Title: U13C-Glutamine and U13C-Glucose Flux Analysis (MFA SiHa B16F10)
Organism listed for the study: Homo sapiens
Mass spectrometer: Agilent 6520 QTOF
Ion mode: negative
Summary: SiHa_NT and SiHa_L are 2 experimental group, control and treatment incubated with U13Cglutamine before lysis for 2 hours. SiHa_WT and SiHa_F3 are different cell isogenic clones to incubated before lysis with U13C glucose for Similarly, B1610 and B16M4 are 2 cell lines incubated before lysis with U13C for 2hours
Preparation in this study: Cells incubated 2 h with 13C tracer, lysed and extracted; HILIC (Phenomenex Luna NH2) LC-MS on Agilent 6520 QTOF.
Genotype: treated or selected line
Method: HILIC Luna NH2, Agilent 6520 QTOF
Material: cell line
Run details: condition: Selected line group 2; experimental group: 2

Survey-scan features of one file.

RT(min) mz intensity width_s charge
23.60 348.859 1.9e3 85 -
23.60 330.900 1.6e3 28 -
23.60 195.034 1.4e3 15 -
23.60 865.739 1.3e3 177 -
23.62 559.807 1.9e3 64 -
23.62 212.912 1.4e3 66 -
23.62 863.742 1.2e3 252 -
23.62 582.812 1.1e3 226 -
23.64 595.803 2.4e3 30 -
23.65 516.798 1.9e3 8 -
23.65 313.900 1.4e3 45 -
23.65 195.031 1.2e3 15 -
23.69 390.812 1.1e3 9 -
23.70 350.911 1.3e3 14 -
23.70 355.854 1.1e3 29 -
23.70 450.795 1.0e3 10 -
23.72 208.073 1.3e3 17 -
23.74 700.797 3.0e3 342 -
23.77 598.819 1.7e3 37 -
23.77 417.872 1.3e3 38 -
23.77 576.821 1.2e3 164 -
23.79 613.786 2.0e3 16 -
23.79 296.882 1.4e3 90 -
23.79 512.799 1.3e3 26 -
23.80 317.892 2.3e3 119 -
23.80 516.813 2.0e3 12 -
23.80 674.792 1.8e3 71 -
23.80 562.828 1.2e3 36 -
23.82 450.788 1.1e3 10 -
23.84 390.964 1.4e3 47 -
23.85 270.933 1.2e3 11 -
23.87 734.769 3.1e3 315 -
23.87 272.881 2.1e3 14 -
23.87 350.916 1.2e3 29 -
23.90 733.769 1.5e3 224 -
23.90 296.883 1.3e3 36 -
23.90 276.929 1.3e3 15 -
23.92 408.829 1.9e3 28 -
23.92 702.800 1.2e3 12 -
23.92 422.863 1.2e3 125 -
